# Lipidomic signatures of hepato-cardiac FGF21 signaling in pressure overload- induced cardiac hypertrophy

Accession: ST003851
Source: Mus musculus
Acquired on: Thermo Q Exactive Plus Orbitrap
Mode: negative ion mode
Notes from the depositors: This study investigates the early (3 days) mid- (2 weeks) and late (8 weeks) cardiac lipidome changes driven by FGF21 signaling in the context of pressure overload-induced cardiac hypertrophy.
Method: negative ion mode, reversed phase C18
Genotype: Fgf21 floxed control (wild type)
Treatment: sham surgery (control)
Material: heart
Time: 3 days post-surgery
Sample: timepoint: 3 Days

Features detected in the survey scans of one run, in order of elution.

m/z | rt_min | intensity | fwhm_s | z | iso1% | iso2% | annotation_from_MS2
193.926 | 0.78 | 3.5e5 | 7 | - | - | - |
311.169 | 0.80 | 1.2e6 | 8 | 1 | 18 | - | C17H27O3S-
199.850 | 0.84 | 8.2e5 | 19 | - | - | - |
215.845 | 0.84 | 3.2e5 | 3 | - | - | - |
586.316 | 0.85 | 3.1e5 | 5 | 1 | 24 | - | LPC 20:5, C28H48NO7P [M+HCOO]-
484.328 | 0.88 | 3.2e5 | 6 | 1 | 30 | - |
193.926 | 0.89 | 3.7e5 | 9 | - | - | - |
295.228 | 0.89 | 3.0e5 | 7 | 1 | 16 | - |
325.185 | 0.90 | 1.1e6 | 8 | 1 | 18 | - | C18H29O3S-
612.331 | 0.93 | 1.2e7 | 7 | 1 | 32 | 7 | LPC 22:6, C30H50NO7P [M+HCOO]-
215.845 | 0.93 | 3.6e5 | 22 | - | - | - |
524.278 | 0.96 | 9.2e6 | 7 | 1 | 30 | 5 | LPE 22:6, C27H44NO7P [M-H]-
508.268 | 0.96 | 1.5e6 | 9 | 1 | 24 | 4 |
186.103 | 0.96 | 5.6e5 | 303 | - | - | - |
588.331 | 0.97 | 2.9e6 | 7 | 1 | 29 | 6 | LPC 20:4, C28H50NO7P [M+HCOO]-
552.274 | 0.99 | 3.8e5 | 6 | 1 | 29 | - |
271.228 | 0.99 | 3.1e5 | 5 | - | - | - |
614.347 | 1.01 | 3.7e5 | 9 | 1 | 37 | - |
500.279 | 1.03 | 8.7e5 | 6 | 1 | 29 | 5 |
199.850 | 1.03 | 4.4e5 | 4 | - | - | - |
564.331 | 1.04 | 9.8e6 | 8 | 1 | 29 | 5 | LPC 18:2, C26H50NO7P [M+HCOO]-
339.200 | 1.04 | 6.7e5 | 9 | 1 | 20 | - |
422.328 | 1.05 | 3.8e5 | 8 | 1 | 27 | - |
476.279 | 1.07 | 5.8e5 | 8 | 1 | 23 | - | LPE 18:2, C23H44NO7P [M-H]-
174.955 | 1.11 | 8.2e5 | 90 | - | - | - |
590.347 | 1.12 | 4.6e5 | 8 | 1 | 33 | 8 | LPC 20:3, C28H52NO7P [M+HCOO]-
464.278 | 1.18 | 3.6e6 | 6 | 1 | 22 | 3 |
199.850 | 1.18 | 7.5e5 | 11 | - | - | - |
473.283 | 1.23 | 6.4e5 | 6 | 1 | 28 | - |
193.926 | 1.23 | 4.2e5 | 5 | - | - | - |
480.310 | 1.25 | 8.2e5 | 7 | 1 | 27 | - |
540.331 | 1.26 | 4.7e7 | 7 | 1 | 26 | 4 |
1035.664 | 1.26 | 5.8e5 | 6 | 1 | 60 | 19 |
689.260 | 1.26 | 4.1e5 | 8 | 1 | 39 | 13 |
654.309 | 1.26 | 3.2e5 | 8 | 1 | 31 | - |
255.233 | 1.28 | 3.5e5 | 4 | 1 | 24 | - |
688.262 | 1.28 | 3.2e5 | 8 | - | - | - |
193.926 | 1.29 | 4.5e5 | 30 | - | - | - |
566.347 | 1.31 | 3.1e6 | 11 | 1 | 29 | 5 | LPC 18:1, C26H52NO7P [M+HCOO]-
452.279 | 1.31 | 2.3e6 | 7 | 1 | 22 | 3 | LPE 16:0, C21H44NO7P [M-H]-
478.294 | 1.39 | 6.1e5 | 7 | 1 | 26 | - | LPE 18:1, C23H46NO7P [M-H]-
524.336 | 1.44 | 3.0e5 | 8 | 1 | 30 | 13 |
554.347 | 1.50 | 8.5e5 | 8 | 1 | 27 | 5 |
526.352 | 1.50 | 3.5e5 | 7 | 1 | 29 | - |
436.284 | 1.52 | 1.3e6 | 7 | 1 | 21 | 3 |
462.300 | 1.59 | 5.6e5 | 7 | 1 | 22 | - |
202.856 | 1.64 | 3.3e5 | 25 | - | - | - |
200.858 | 1.66 | 5.9e6 | 26 | - | - | - |
258.901 | 1.66 | 2.1e6 | 25 | - | - | - |
199.850 | 1.66 | 7.3e5 | 25 | - | - | - |
198.864 | 1.66 | 6.3e5 | 26 | - | - | - |
259.901 | 1.66 | 4.9e5 | 16 | - | - | - |
201.858 | 1.70 | 1.4e6 | 26 | 1 | 6 | 4 |
716.293 | 1.77 | 3.7e5 | 8 | - | - | - |
568.362 | 1.78 | 4.7e7 | 8 | 1 | 29 | 5 | LPC 18:0, C26H54NO7P [M+HCOO]-
508.341 | 1.78 | 7.2e5 | 7 | 1 | 32 | - | C25H51NO7P-
1091.727 | 1.79 | 6.1e5 | 7 | 1 | 61 | 20 |
717.291 | 1.80 | 4.5e5 | 9 | 1 | 39 | - |
342.856 | 1.80 | 4.3e5 | 13 | - | - | - |
682.340 | 1.80 | 3.1e5 | 7 | - | - | - |
571.371 | 1.82 | 3.0e5 | 7 | - | - | - |
258.901 | 1.86 | 1.7e6 | 3 | - | - | - |
456.162 | 1.87 | 3.3e5 | 6 | 1 | 28 | - |
427.159 | 1.88 | 8.7e5 | 6 | 1 | 18 | - |
327.234 | 1.88 | 3.7e5 | 7 | 1 | 26 | - |
480.310 | 1.90 | 5.3e6 | 8 | 1 | 24 | - |
258.901 | 1.92 | 2.3e6 | 5 | - | - | - |
159.974 | 2.00 | 5.2e5 | 25 | - | - | - |
403.159 | 2.06 | 3.5e5 | 7 | - | - | - |
582.378 | 2.17 | 4.1e5 | 9 | 1 | 34 | - | LPC 19:0, C27H56NO7P [M+HCOO]-
464.315 | 2.21 | 1.3e6 | 8 | 1 | 25 | 4 |
379.159 | 2.23 | 1.3e6 | 6 | 1 | 16 | - |
408.162 | 2.23 | 3.4e5 | 7 | 1 | 13 | - |
258.901 | 2.25 | 2.1e6 | 32 | - | - | - |
199.850 | 2.34 | 7.3e5 | 49 | - | - | - |
465.305 | 2.55 | 5.5e5 | 8 | 1 | 29 | 5 |
355.159 | 2.86 | 1.1e6 | 6 | 1 | 10 | - |
384.162 | 2.86 | 3.0e5 | 6 | 1 | 19 | - |
256.906 | 2.96 | 4.2e5 | 8 | - | - | - |
457.227 | 2.98 | 3.2e6 | 5 | 1 | 23 | 3 |
159.974 | 2.98 | 1.3e6 | 7 | 1 | 9 | - |
557.152 | 2.98 | 5.0e5 | 6 | 1 | 30 | - |
158.974 | 2.99 | 1.0e7 | 7 | 1 | 3 | 3 |
381.175 | 2.99 | 2.3e6 | 5 | 1 | 16 | - |
342.856 | 2.99 | 5.5e5 | 7 | - | - | - |
156.980 | 2.99 | 5.3e5 | 7 | - | - | - |
723.596 | 2.99 | 5.1e5 | 5 | 1 | 46 | 12 |
341.858 | 2.99 | 4.8e5 | 7 | - | - | - |
325.185 | 3.00 | 3.1e5 | 7 | 1 | 25 | - |
200.858 | 3.01 | 1.3e7 | 9 | - | - | - |
258.901 | 3.01 | 4.7e6 | 8 | - | - | - |
201.858 | 3.01 | 3.0e6 | 9 | - | - | - |
198.864 | 3.01 | 1.3e6 | 9 | - | - | - |
259.901 | 3.01 | 1.1e6 | 8 | - | - | - |
202.856 | 3.01 | 7.6e5 | 9 | - | - | - |
492.347 | 3.16 | 3.7e5 | 7 | 1 | 27 | - |
865.504 | 3.55 | 2.5e6 | 6 | 1 | 54 | 15 |
407.248 | 3.63 | 2.9e6 | 4 | 1 | 12 | 7 |
841.504 | 3.74 | 4.6e5 | 6 | 1 | 52 | 17 | PG 42:10, C48H75O10P [M-H]-
386.209 | 3.81 | 3.0e5 | 5 | 1 | 15 | - |
383.190 | 3.82 | 7.8e5 | 5 | 1 | 13 | - |
817.504 | 3.85 | 2.3e6 | 6 | 1 | 51 | 13 | PG 40:8, C46H75O10P [M-H]-
258.901 | 4.04 | 1.8e6 | 5 | - | - | - |
258.901 | 4.14 | 2.0e6 | 6 | - | - | - |
769.504 | 4.21 | 7.1e5 | 7 | 1 | 42 | 12 | PG 36:4, C42H75O10P [M-H]-
846.530 | 4.27 | 3.1e5 | 8 | 1 | 48 | - | PC 38:8, C46H76NO8P [M+HCOO]-
896.546 | 4.29 | 5.2e5 | 7 | 1 | 52 | 18 | C50H78NO8P [M+HCOO]-
258.901 | 4.37 | 1.9e6 | 16 | - | - | - |
872.546 | 4.50 | 3.1e6 | 7 | 1 | 53 | 15 | PC 40:9, C48H78NO8P [M+HCOO]-
401.881 | 4.50 | 3.6e5 | 95 | - | - | - |
808.493 | 4.54 | 3.7e5 | 6 | 1 | 56 | 16 | PE 42:11, C47H72NO8P [M-H]-
258.901 | 4.58 | 1.9e6 | 24 | - | - | - |
199.850 | 4.58 | 8.5e5 | 119 | - | - | - |
819.520 | 4.61 | 6.5e5 | 7 | 1 | 47 | 17 | C46H77O10P [M-H]-
844.514 | 4.72 | 3.7e5 | 7 | 1 | 45 | - |
212.910 | 4.75 | 3.8e5 | 134 | - | - | - |
784.493 | 4.76 | 5.0e6 | 7 | 1 | 51 | 12 | PE 40:9, C45H72NO8P [M-H]-
922.562 | 4.76 | 3.3e6 | 7 | 1 | 60 | 19 | PC 44:12, C52H80NO8P [M+HCOO]-
848.546 | 4.80 | 1.5e6 | 8 | 1 | 57 | 16 | PC 38:7, C46H78NO8P [M+HCOO]-
719.535 | 4.83 | 4.1e5 | 8 | 1 | 54 | 13 | SM 32:1;O2, C37H75N2O6P [M+HCOO]-
258.901 | 4.85 | 1.7e6 | 13 | - | - | - |
881.520 | 4.88 | 1.7e6 | 7 | 1 | 52 | 16 | PI 38:6, C47H79O13P [M-H]-
822.530 | 4.90 | 2.3e6 | 9 | 1 | 51 | - | PC 36:6, C44H76NO8P [M+HCOO]-
769.503 | 4.93 | 3.1e5 | 8 | 1 | 53 | - | PG 36:4, C42H75O10P [M-H]-
824.546 | 4.99 | 2.5e6 | 7 | 1 | 50 | 14 |
745.551 | 5.03 | 1.8e6 | 8 | 1 | 41 | 11 | SM 34:2;O2, C39H77N2O6P [M+HCOO]-
834.509 | 5.04 | 1.3e6 | 7 | 1 | 62 | 16 | PE 44:12, C49H74NO8P [M-H]-
342.856 | 5.06 | 3.9e5 | 22 | - | - | - |
898.562 | 5.08 | 2.4e6 | 7 | 1 | 56 | 16 | PC 42:10, C50H80NO8P [M+HCOO]-
760.493 | 5.09 | 4.7e5 | 8 | 1 | 51 | 12 | PE 38:7, C43H72NO8P [M-H]-
771.519 | 5.09 | 3.7e5 | 7 | 1 | 46 | 17 |
258.901 | 5.11 | 1.2e6 | 6 | - | - | - |
810.509 | 5.11 | 4.1e5 | 7 | 1 | 61 | 16 | C47H74NO8P [M-H]-
848.546 | 5.17 | 6.2e6 | 12 | 1 | 53 | 14 | PC 38:7, C46H78NO8P [M+HCOO]-
215.845 | 5.17 | 3.8e5 | 72 | - | - | - |
924.578 | 5.19 | 9.0e5 | 8 | 1 | 59 | 20 | PC 44:11, C52H82NO8P [M+HCOO]-
857.519 | 5.22 | 2.4e6 | 7 | 1 | 52 | 16 |
258.901 | 5.22 | 1.2e6 | 6 | - | - | - |
793.503 | 5.27 | 4.9e5 | 8 | - | - | - | PG 38:6, C44H75O10P [M-H]-
768.498 | 5.33 | 5.9e5 | 6 | - | - | - |
814.540 | 5.33 | 5.4e5 | 9 | 1 | 55 | - |
988.538 | 5.33 | 3.2e5 | 14 | 1 | 77 | 30 |
874.561 | 5.35 | 7.5e7 | 9 | 1 | 55 | 16 |
883.534 | 5.36 | 1.1e6 | 12 | 1 | 55 | 15 |
760.493 | 5.40 | 3.2e6 | 8 | 1 | 47 | 12 | PE 38:7, C43H72NO8P [M-H]-
810.509 | 5.40 | 1.3e6 | 7 | 1 | 56 | - | PE 42:10, C47H74NO8P [M-H]-
833.519 | 5.40 | 9.9e5 | 8 | 1 | 48 | 13 |
1023.491 | 5.41 | 5.1e5 | 16 | 1 | 63 | 30 |
774.530 | 5.46 | 6.0e5 | 10 | 1 | 45 | - |
341.858 | 5.47 | 3.2e5 | 15 | - | - | - |
848.546 | 5.48 | 1.4e6 | 9 | 1 | 49 | - | PC 38:7, C46H78NO8P [M+HCOO]-
342.856 | 5.51 | 5.0e5 | 14 | - | - | - |
836.525 | 5.53 | 3.0e5 | 5 | 1 | 50 | 16 |
733.551 | 5.54 | 1.3e6 | 8 | 1 | 40 | 9 | SM 33:1;O2, C38H77N2O6P [M+HCOO]-
859.535 | 5.56 | 1.1e6 | 9 | 1 | 53 | 17 | PI 36:3, C45H81O13P [M-H]-
836.545 | 5.60 | 5.2e6 | 8 | 1 | 51 | 14 |
200.858 | 5.60 | 2.1e6 | 10 | - | - | - |
258.901 | 5.61 | 6.2e5 | 11 | - | - | - |
201.858 | 5.61 | 4.6e5 | 11 | - | - | - |
820.514 | 5.65 | 1.7e6 | 9 | 1 | 48 | 13 |
769.503 | 5.65 | 3.4e5 | 7 | 1 | 45 | - | PG 36:4, C42H75O10P [M-H]-
934.440 | 5.66 | 3.6e5 | 11 | - | - | - |
935.438 | 5.67 | 1.3e6 | 11 | 1 | 51 | - |
786.509 | 5.72 | 5.9e7 | 8 | 1 | 49 | 13 |
886.434 | 5.72 | 2.7e6 | 6 | 1 | 57 | 18 |
883.535 | 5.74 | 4.0e5 | 9 | 1 | 48 | - |
900.577 | 5.75 | 6.7e5 | 11 | 1 | 62 | 20 | PC 42:9, C50H82NO8P [M+HCOO]-
850.561 | 5.77 | 8.7e6 | 10 | 1 | 55 | 14 |
846.530 | 5.78 | 9.2e5 | 9 | 1 | 57 | - |
824.546 | 5.79 | 3.4e6 | 9 | 1 | 48 | - |
736.493 | 5.79 | 4.0e5 | 8 | 1 | 50 | - | PE 36:5, C41H72NO8P [M-H]-
763.561 | 5.85 | 6.4e5 | 7 | 1 | 41 | 11 |
760.493 | 5.85 | 6.2e5 | 8 | 1 | 53 | 9 | C43H72NO8P [M-H]-
876.577 | 5.87 | 2.8e6 | 8 | 1 | 52 | 14 |
258.901 | 5.88 | 6.8e5 | 4 | - | - | - |
745.504 | 5.89 | 8.0e6 | 9 | 1 | 44 | 11 |
718.483 | 5.89 | 4.2e5 | 8 | 1 | 51 | - |
845.428 | 5.89 | 3.9e5 | 7 | 1 | 52 | 18 |
200.858 | 5.90 | 2.4e6 | 7 | - | - | - |
862.561 | 5.90 | 2.2e6 | 10 | 1 | 54 | 17 |
201.858 | 5.90 | 5.5e5 | 7 | - | - | - |
800.545 | 5.94 | 1.8e6 | 20 | 1 | 46 | - | PC 34:3, C42H78NO8P [M+HCOO]-
748.493 | 5.99 | 6.5e5 | 9 | 1 | 44 | - |
871.535 | 5.99 | 3.7e5 | 9 | 1 | 42 | 18 | PI 37:4, C46H81O13P [M-H]-
826.562 | 6.00 | 1.7e7 | 10 | 1 | 50 | 13 |
858.566 | 6.00 | 1.2e6 | 9 | 1 | 49 | 14 |
812.546 | 6.02 | 5.1e5 | 10 | 1 | 44 | 12 |
975.491 | 6.03 | 3.0e5 | 10 | 1 | 59 | 24 |
258.901 | 6.07 | 6.3e5 | 4 | - | - | - |
744.498 | 6.09 | 4.0e5 | 9 | - | - | - |
762.509 | 6.14 | 4.9e6 | 8 | 1 | 45 | 12 | PE 38:6, C43H74NO8P [M-H]-
812.525 | 6.14 | 2.5e6 | 8 | 1 | 52 | 15 | PE 42:9, C47H76NO8P [M-H]-
186.103 | 6.15 | 5.9e5 | 30 | - | - | - |
736.493 | 6.16 | 8.9e5 | 7 | 1 | 47 | 13 | PE 36:5, C41H72NO8P [M-H]-
860.582 | 6.21 | 3.3e5 | 8 | 1 | 48 | 17 | C49H83NO9P-
200.858 | 6.25 | 4.6e6 | 12 | - | - | - |
258.901 | 6.25 | 1.5e6 | 12 | - | - | - |
201.858 | 6.25 | 1.1e6 | 12 | - | - | - |
198.864 | 6.25 | 4.9e5 | 12 | - | - | - |
215.845 | 6.25 | 3.7e5 | 13 | - | - | - |
259.901 | 6.25 | 3.4e5 | 11 | - | - | - |
342.856 | 6.27 | 7.5e5 | 6 | - | - | - |
212.910 | 6.27 | 5.0e5 | 18 | - | - | - |
341.858 | 6.27 | 5.0e5 | 7 | - | - | - |
904.445 | 6.28 | 5.1e5 | 5 | 1 | 63 | - |
788.545 | 6.28 | 3.8e5 | 9 | 1 | 44 | - |
158.974 | 6.31 | 7.4e6 | 7 | 1 | 3 | 3 |
804.519 | 6.31 | 6.4e6 | 6 | 1 | 49 | 12 |
788.525 | 6.31 | 4.5e6 | 10 | 1 | 47 | 9 | PE 40:7, C45H76NO8P [M-H]-
774.509 | 6.31 | 2.8e6 | 11 | 1 | 45 | 11 | PE 39:7, C44H74NO8P [M-H]-
485.273 | 6.31 | 2.2e6 | 5 | 1 | 21 | - |
514.276 | 6.31 | 2.1e6 | 5 | 1 | 32 | - |
159.974 | 6.31 | 9.0e5 | 7 | 1 | 6 | - |
745.503 | 6.31 | 8.9e5 | 5 | 1 | 39 | - |
802.539 | 6.31 | 4.6e5 | 5 | 1 | 35 | - |
733.503 | 6.31 | 4.0e5 | 6 | 1 | 44 | - | PG 33:1, C39H75O10P [M-H]-
530.271 | 6.31 | 3.7e5 | 5 | - | - | - |
822.530 | 6.31 | 3.7e5 | 6 | 1 | 56 | - |
156.980 | 6.31 | 3.5e5 | 7 | - | - | - |
744.498 | 6.34 | 4.2e5 | 8 | - | - | - |
180.972 | 6.34 | 3.0e5 | 8 | - | - | - |
964.537 | 6.35 | 4.4e5 | 18 | 1 | 74 | - |
747.566 | 6.36 | 1.0e7 | 7 | 1 | 44 | 11 |
791.544 | 6.39 | 9.2e5 | 9 | - | - | - |
840.533 | 6.40 | 4.2e5 | 10 | 1 | 58 | - |
850.561 | 6.41 | 2.5e8 | 9 | 1 | 52 | 16 | PC 38:6, C46H80NO8P [M+HCOO]-
909.551 | 6.42 | 5.1e6 | 6 | 1 | 50 | 18 |
790.541 | 6.42 | 1.6e6 | 10 | - | - | - | C45H78NO8P [M-H]-
738.509 | 6.44 | 3.8e6 | 7 | 1 | 44 | 14 | PE 36:4, C41H74NO8P [M-H]-
770.514 | 6.46 | 2.4e7 | 7 | 1 | 52 | 15 |
870.439 | 6.50 | 3.0e5 | 5 | 1 | 61 | - |
830.535 | 6.51 | 7.5e5 | 9 | 1 | 43 | 15 |
999.491 | 6.51 | 4.6e5 | 13 | - | - | - |
750.530 | 6.53 | 5.3e5 | 9 | 1 | 51 | 19 | PC 30:0, C38H76NO8P [M+HCOO]-
919.443 | 6.53 | 4.7e5 | 8 | 1 | 45 | 21 |
814.561 | 6.60 | 3.2e5 | 13 | 1 | 46 | 40 | PC 35:3, C43H80NO8P [M+HCOO]-
744.498 | 6.62 | 3.1e5 | 10 | - | - | - |
876.577 | 6.64 | 1.8e7 | 10 | 1 | 54 | 16 | PC 40:7, C48H82NO8P [M+HCOO]-
773.582 | 6.70 | 1.6e6 | 10 | 1 | 46 | 14 | SM 36:2;O2, C41H81N2O6P [M+HCOO]-
937.454 | 6.73 | 3.8e5 | 8 | 1 | 69 | 23 |
834.530 | 6.74 | 2.0e7 | 11 | 1 | 50 | 14 | PS 40:6, C46H78NO10P [M-H]-
186.103 | 6.75 | 4.8e5 | 25 | - | - | - |
934.455 | 6.77 | 3.3e5 | 7 | 1 | 66 | 64 |
258.901 | 6.78 | 3.0e5 | 9 | 1 | 23 | - |
776.545 | 6.79 | 1.4e6 | 11 | 1 | 43 | - |
200.858 | 6.79 | 9.0e5 | 9 | - | - | - |
732.498 | 6.81 | 5.7e5 | 8 | 1 | 45 | - |
810.567 | 6.81 | 3.5e5 | 10 | 1 | 50 | 19 |
892.535 | 6.82 | 1.1e6 | 16 | - | - | - |
911.438 | 6.83 | 4.6e5 | 17 | 1 | 68 | 33 |
893.539 | 6.87 | 6.3e5 | 15 | 1 | 33 | - |
985.475 | 6.88 | 6.3e5 | 8 | 1 | 63 | - |
902.591 | 6.91 | 4.4e5 | 7 | - | - | - | PC 42:8, C50H84NO8P [M+HCOO]-
885.550 | 6.92 | 6.5e7 | 8 | 1 | 53 | 16 | PI 38:4, C47H83O13P [M-H]-
826.561 | 6.93 | 5.0e7 | 9 | 1 | 49 | 15 |
762.509 | 6.94 | 1.7e8 | 9 | 1 | 48 | 12 | PE 38:6, C43H74NO8P [M-H]-
821.535 | 6.96 | 1.5e6 | 8 | 1 | 47 | 18 |
864.439 | 6.96 | 1.2e6 | 11 | 1 | 23 | - |
860.440 | 6.98 | 3.5e5 | 12 | 1 | 48 | - |
862.433 | 6.99 | 6.6e6 | 12 | 1 | 52 | - |
911.566 | 6.99 | 2.4e6 | 7 | 1 | 52 | 19 | PI 40:5, C49H85O13P [M-H]-
766.539 | 6.99 | 3.8e5 | 9 | - | - | - |
746.514 | 7.03 | 7.9e5 | 7 | - | - | - |
720.498 | 7.04 | 1.1e6 | 8 | 1 | 73 | 25 | C41H72NO7P [M-H]-
852.576 | 7.06 | 2.1e7 | 10 | 1 | 51 | 15 | PC 38:5, C46H82NO8P [M+HCOO]-
580.495 | 7.06 | 3.6e5 | 8 | 1 | 31 | - |
864.577 | 7.10 | 6.7e5 | 13 | 1 | 60 | - | PC 39:6, C47H82NO8P [M+HCOO]-
818.535 | 7.10 | 4.1e5 | 18 | - | - | - |
749.582 | 7.11 | 1.7e6 | 10 | 1 | 43 | 12 | SM 34:0;O2, C39H81N2O6P [M+HCOO]-
937.453 | 7.12 | 5.4e5 | 16 | 1 | 59 | 18 |
772.529 | 7.12 | 3.9e5 | 9 | 1 | 54 | - |
888.449 | 7.13 | 4.5e6 | 9 | 1 | 56 | 20 |
788.525 | 7.14 | 1.0e8 | 10 | 1 | 50 | 14 | PE 40:7, C45H76NO8P [M-H]-
861.550 | 7.15 | 8.8e6 | 7 | 1 | 50 | 14 |
847.444 | 7.15 | 2.2e6 | 6 | 1 | 48 | 16 |
747.519 | 7.20 | 3.8e7 | 9 | 1 | 44 | 11 | PG 34:1, C40H77O10P [M-H]-
811.533 | 7.22 | 7.7e5 | 14 | - | - | - |
834.566 | 7.23 | 2.7e7 | 9 | 1 | 52 | 14 |
878.592 | 7.25 | 9.0e5 | 11 | 1 | 51 | 19 | PC 40:6, C48H84NO8P [M+HCOO]-
742.540 | 7.25 | 4.3e5 | 10 | 1 | 63 | - |
802.561 | 7.26 | 5.9e7 | 11 | 1 | 47 | - |
810.529 | 7.27 | 1.5e6 | 17 | - | - | - |
752.550 | 7.29 | 5.7e5 | 9 | 1 | 48 | 20 |
722.514 | 7.37 | 6.0e5 | 9 | - | - | - |
836.545 | 7.37 | 4.8e5 | 15 | - | - | - |
761.582 | 7.41 | 9.7e5 | 10 | 1 | 45 | 11 |
848.545 | 7.43 | 4.1e6 | 12 | 1 | 53 | - |
814.540 | 7.43 | 1.5e6 | 8 | 1 | 46 | 15 |
864.577 | 7.44 | 6.6e6 | 10 | 1 | 52 | 16 |
860.582 | 7.44 | 3.0e6 | 11 | 1 | 52 | 14 |
831.586 | 7.44 | 4.6e5 | 11 | - | - | - |
828.577 | 7.46 | 1.7e7 | 12 | 1 | 50 | 14 |
797.535 | 7.46 | 3.8e5 | 11 | - | - | - | PG 38:4, C44H79O10P [M-H]-
838.434 | 7.46 | 3.1e5 | 9 | 1 | 51 | - |
738.509 | 7.48 | 1.2e7 | 9 | 1 | 45 | 11 |
887.438 | 7.49 | 3.6e5 | 10 | 1 | 46 | 14 |
186.103 | 7.55 | 5.5e5 | 39 | - | - | - |
786.530 | 7.58 | 7.5e5 | 18 | 1 | 49 | - | PS 36:2, C42H78NO10P [M-H]-
764.544 | 7.58 | 6.7e5 | 7 | 1 | 45 | - |
836.582 | 7.63 | 1.4e7 | 11 | 1 | 51 | 15 |
776.524 | 7.68 | 9.8e5 | 12 | 1 | 48 | 13 |
913.454 | 7.68 | 5.7e5 | 11 | - | - | - |
764.525 | 7.69 | 1.6e7 | 11 | 1 | 48 | 11 | PE 38:5, C43H76NO8P [M-H]-
887.566 | 7.73 | 1.9e6 | 10 | 1 | 52 | 16 | PI 38:3, C47H85O13P [M-H]-
878.593 | 7.73 | 7.8e5 | 11 | 1 | 54 | 19 | C48H84NO8P [M+HCOO]-
864.450 | 7.78 | 3.8e5 | 13 | - | - | - |
852.577 | 7.79 | 4.3e6 | 12 | 1 | 51 | 13 | PC 38:5, C46H82NO8P [M+HCOO]-
862.597 | 7.79 | 1.3e6 | 12 | 1 | 57 | 18 |
895.443 | 7.80 | 8.2e5 | 18 | 1 | 58 | - |
714.509 | 7.82 | 6.9e6 | 10 | 1 | 42 | 10 |
790.540 | 7.82 | 1.4e6 | 11 | 1 | 53 | 17 | PE 40:6, C45H78NO8P [M-H]-
814.433 | 7.82 | 5.3e5 | 6 | 1 | 51 | 17 |
1462.028 | 7.82 | 3.2e5 | 8 | 1 | 90 | 44 |
810.566 | 7.83 | 2.7e6 | 12 | 1 | 55 | 14 |
894.445 | 7.88 | 3.6e5 | 14 | - | - | - |
746.514 | 7.89 | 1.6e8 | 10 | 1 | 47 | 12 |
846.439 | 7.89 | 1.5e7 | 10 | 1 | 59 | 19 |
1494.033 | 7.89 | 2.5e6 | 8 | 1 | 81 | 35 |
844.444 | 7.89 | 7.9e5 | 10 | 1 | 49 | - |
899.566 | 7.95 | 4.0e5 | 9 | - | - | - |
790.561 | 7.95 | 3.8e5 | 28 | - | - | - |
776.524 | 8.02 | 1.2e7 | 9 | 1 | 48 | 12 | PE 39:6, C44H76NO8P [M-H]-
825.549 | 8.02 | 3.3e5 | 14 | - | - | - |
876.449 | 8.04 | 8.4e5 | 9 | 1 | 59 | 20 |
740.525 | 8.07 | 4.9e6 | 10 | 1 | 45 | 11 | PE 36:3, C41H76NO8P [M-H]-
840.576 | 8.07 | 1.3e6 | 11 | 1 | 56 | 16 |
824.545 | 8.07 | 6.4e5 | 15 | - | - | - |
775.538 | 8.08 | 1.4e6 | 12 | - | - | - |
874.460 | 8.08 | 1.1e6 | 10 | - | - | - |
840.449 | 8.08 | 3.9e5 | 8 | 1 | 58 | 24 |
772.530 | 8.13 | 6.0e7 | 11 | 1 | 50 | 14 | C45H75NO7P-
872.455 | 8.13 | 6.1e6 | 9 | 1 | 57 | - |
870.460 | 8.13 | 3.3e5 | 9 | 1 | 58 | - |
875.462 | 8.13 | 3.0e5 | 10 | - | - | - |
158.974 | 8.15 | 4.2e6 | 179 | 1 | 4 | - |
159.974 | 8.17 | 5.6e5 | 35 | - | - | - |
921.459 | 8.18 | 1.0e6 | 14 | 1 | 61 | 21 |
802.540 | 8.18 | 5.6e5 | 14 | - | - | - | C46H77NO8P-
866.593 | 8.23 | 3.8e5 | 12 | 1 | 56 | 22 | PC 39:5, C47H84NO8P [M+HCOO]-
186.103 | 8.24 | 5.2e5 | 28 | - | - | - |
812.546 | 8.24 | 4.5e5 | 20 | - | - | - |
201.858 | 8.27 | 4.5e5 | 26 | - | - | - |
200.858 | 8.28 | 1.9e6 | 29 | - | - | - |
748.530 | 8.31 | 5.9e6 | 10 | 1 | 46 | 12 |
786.566 | 8.31 | 1.9e6 | 12 | 1 | 44 | 11 | C43H81NO9P-
812.582 | 8.31 | 1.6e6 | 13 | 1 | 48 | 13 | C44H82NO7P [M+HCOO]-
258.901 | 8.31 | 6.3e5 | 30 | - | - | - |
761.535 | 8.31 | 4.5e5 | 13 | 1 | 45 | 14 | PG 35:1, C41H79O10P [M-H]-
766.531 | 8.32 | 4.5e5 | 15 | 1 | 16 | - |
764.525 | 8.36 | 4.5e6 | 15 | 1 | 44 | - | PE 38:5, C43H76NO8P [M-H]-
212.910 | 8.36 | 3.0e5 | 17 | - | - | - |
193.926 | 8.39 | 3.3e5 | 81 | - | - | - |
342.856 | 8.40 | 3.6e5 | 14 | - | - | - |
838.598 | 8.42 | 2.6e6 | 8 | 1 | 51 | 13 |
816.577 | 8.42 | 1.9e6 | 9 | 1 | 48 | - | PC 35:2, C43H82NO8P [M+HCOO]-
848.582 | 8.43 | 8.1e5 | 9 | 1 | 48 | 15 |
774.546 | 8.44 | 1.1e6 | 13 | 1 | 55 | - |
1027.523 | 8.49 | 3.7e5 | 27 | 1 | 66 | 28 |
871.446 | 8.50 | 3.0e5 | 14 | - | - | - |
832.551 | 8.51 | 1.0e6 | 13 | 1 | 54 | - |
854.593 | 8.51 | 9.2e5 | 10 | 1 | 60 | - | PC 38:4, C46H84NO8P [M+HCOO]-
798.545 | 8.51 | 4.3e5 | 13 | - | - | - | C47H78NO7P [M-H]-
992.569 | 8.56 | 3.1e5 | 18 | 1 | 82 | 33 |
870.447 | 8.57 | 3.5e5 | 7 | - | - | - |
878.592 | 8.58 | 1.7e8 | 11 | 1 | 55 | 16 |
722.514 | 8.58 | 2.2e7 | 8 | 1 | 45 | 10 | C41H74NO7P [M-H]-
775.598 | 8.58 | 5.4e6 | 12 | 1 | 45 | 11 |
819.575 | 8.58 | 6.5e5 | 11 | 1 | 51 | 14 |
788.581 | 8.59 | 1.0e6 | 13 | 1 | 58 | 14 |
818.571 | 8.63 | 1.2e6 | 11 | - | - | - | C47H82NO8P [M-H]-
753.527 | 8.66 | 6.5e5 | 8 | 1 | 24 | - |
748.529 | 8.69 | 1.5e7 | 11 | 1 | 47 | 11 | C43H76NO7P [M-H]-
790.540 | 8.69 | 2.8e6 | 10 | - | - | - |
752.524 | 8.70 | 1.2e6 | 10 | - | - | - | C42H76NO8P [M-H]-
761.532 | 8.70 | 6.0e5 | 13 | - | - | - |
159.974 | 8.70 | 3.3e5 | 8 | - | - | - |
904.608 | 8.72 | 7.5e5 | 12 | - | - | - |
760.529 | 8.74 | 1.1e6 | 13 | - | - | - | C44H76NO7P [M-H]-
766.540 | 8.74 | 3.3e5 | 12 | 1 | 54 | - |
897.458 | 8.75 | 3.9e5 | 13 | 1 | 61 | 17 |
905.612 | 8.75 | 3.8e5 | 13 | - | - | - |
778.561 | 8.77 | 2.5e7 | 12 | 1 | 43 | 11 |
186.103 | 8.88 | 5.0e5 | 39 | - | - | - |
774.545 | 8.95 | 2.1e6 | 12 | 1 | 51 | 13 | C45H78NO7P [M-H]-
801.614 | 9.00 | 3.3e6 | 11 | 1 | 49 | 12 | SM 38:2;O2, C43H85N2O6P [M+HCOO]-
698.514 | 9.02 | 4.6e6 | 11 | 1 | 42 | 10 |
804.577 | 9.06 | 5.2e7 | 16 | 1 | 48 | 13 |
953.506 | 9.07 | 4.1e5 | 18 | 1 | 59 | - |
728.524 | 9.07 | 3.3e5 | 10 | - | - | - |
744.556 | 9.08 | 3.7e5 | 14 | - | - | - |
818.571 | 9.11 | 3.1e5 | 11 | 1 | 62 | - |
760.529 | 9.15 | 5.2e6 | 12 | 1 | 46 | 11 | C44H76NO7P [M-H]-
582.511 | 9.15 | 3.6e6 | 9 | 1 | 37 | 7 |
750.545 | 9.15 | 1.0e6 | 10 | 1 | 54 | 13 |
696.488 | 9.15 | 4.2e5 | 8 | 1 | 46 | - |
860.455 | 9.21 | 3.1e5 | 7 | 1 | 51 | - |
854.592 | 9.30 | 3.7e7 | 13 | 1 | 50 | 14 | PC 38:4, C46H84NO8P [M+HCOO]-
724.529 | 9.30 | 9.7e5 | 19 | 1 | 44 | - | C41H76NO7P [M-H]-
888.472 | 9.39 | 5.2e5 | 17 | 1 | 55 | - |
790.540 | 9.44 | 3.5e8 | 12 | 1 | 50 | 13 | PE 40:6, C45H78NO8P [M-H]-
